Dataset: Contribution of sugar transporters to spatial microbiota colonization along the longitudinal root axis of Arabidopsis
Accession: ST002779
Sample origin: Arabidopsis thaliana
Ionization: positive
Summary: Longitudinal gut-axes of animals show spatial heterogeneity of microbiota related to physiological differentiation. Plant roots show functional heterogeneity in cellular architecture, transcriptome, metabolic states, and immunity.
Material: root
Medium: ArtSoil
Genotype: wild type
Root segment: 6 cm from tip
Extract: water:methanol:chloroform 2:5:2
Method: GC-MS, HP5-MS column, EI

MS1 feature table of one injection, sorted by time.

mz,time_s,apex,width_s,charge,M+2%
117.041,605,8.3e3,2,-,-
245.077,605,5.7e3,2,1,-
100.061,605,3.5e3,1,-,-
117.090,605,2.5e3,2,-,-
144.054,605,2.5e3,2,-,-
74.050,606,7.3e3,2,-,-
234.106,606,4.0e3,1,-,-
241.060,608,2.7e3,2,1,-
211.010,609,4.3e3,2,1,-
228.075,609,1.3e4,1,-,-
217.115,609,4.1e3,2,1,12
110.025,609,4.0e3,2,-,-
184.047,609,3.4e3,2,-,-
248.142,610,4.7e3,1,-,-
174.120,610,3.6e3,1,1,11
83.028,611,3.0e3,3,-,-
257.076,611,3.0e3,1,-,-
114.071,611,2.6e3,3,-,-
130.072,616,3.2e3,12,-,-
218.147,616,4.3e3,1,-,-
257.112,618,3.4e3,1,-,-
174.119,620,3.2e3,2,1,14
229.171,623,6.4e3,2,1,-
129.043,623,3.3e3,2,-,-
117.041,623,8.3e3,2,-,-
243.097,625,2.3e3,2,-,-
71.088,626,2.6e3,2,-,-
252.074,628,2.3e3,1,-,-
142.073,632,2.7e3,2,-,-
255.096,635,1.0e4,2,-,-
78.030,635,5.9e3,58,-,-
71.076,636,1.1e4,2,-,-
72.083,636,9.4e3,2,-,-
229.126,639,2.4e3,2,-,-
139.074,639,4.6e3,2,-,-
211.009,640,4.0e3,2,1,-
179.071,640,3.3e3,2,1,-
100.024,642,3.0e3,2,-,-
199.121,645,2.8e3,2,-,-
248.997,646,4.1e3,2,-,-
191.009,646,3.0e3,2,-,-
382.987,646,1.1e4,2,1,-
324.998,646,9.8e3,2,1,-
284.059,646,6.6e3,1,-,-
384.996,646,6.1e3,2,1,24
207.040,646,6.1e3,4,-,-
70.068,646,4.9e3,2,-,-
265.028,646,4.5e3,2,1,-
98.063,646,4.4e3,2,-,-
299.075,646,3.7e3,2,-,-
271.091,646,3.2e3,2,-,-
507.121,646,2.7e3,2,1,-
200.080,646,2.6e3,1,-,-
85.103,647,3.5e3,2,1,-
71.087,647,4.7e3,2,-,-
105.072,648,2.3e3,2,-,-
207.088,648,1.0e4,2,1,-
163.099,648,8.2e3,2,-,-
171.053,648,1.8e4,2,1,-
143.057,648,1.7e4,2,1,-
306.160,648,1.6e4,2,-,-
192.099,648,1.2e4,2,-,-
150.057,648,1.1e4,2,-,-
305.152,648,9.7e3,2,-,-
72.041,648,9.3e3,2,-,-
134.039,648,8.1e3,2,-,-
177.054,648,8.1e3,2,-,-
75.106,648,6.1e3,3,-,-
117.034,648,6.1e3,2,-,-
61.014,648,6.0e3,2,1,12
129.042,648,6.0e3,2,-,-
203.062,648,5.6e3,2,-,-
116.067,648,5.4e3,2,-,-
135.016,648,5.1e3,1,-,-
193.096,648,5.1e3,2,-,-
260.099,648,4.5e3,2,1,14
135.049,648,4.1e3,2,-,-
99.026,648,2.9e3,2,-,-
173.046,648,2.7e3,2,-,-
119.003,648,2.7e3,2,-,-
155.058,648,2.6e3,2,-,-
172.054,648,2.6e3,2,-,-
204.102,648,2.6e3,2,-,-
350.152,648,2.4e3,2,-,-
60.033,648,2.4e3,2,-,-
115.007,648,4.4e3,2,-,-
91.059,648,2.9e3,2,-,-
119.038,648,2.6e3,2,-,-
84.047,650,6.7e3,2,-,-
243.108,650,3.0e3,1,-,-
97.104,651,3.5e3,3,-,-
141.071,652,4.0e3,2,-,-
67.056,653,2.4e3,5,-,-
147.975,653,2.4e3,2,-,-
86.045,653,1.2e4,2,1,-
200.135,653,8.2e3,2,-,-
128.091,653,6.5e3,2,-,-
130.063,653,4.2e3,3,-,-
89.044,653,3.4e3,2,1,-
102.075,653,3.0e3,3,-,-
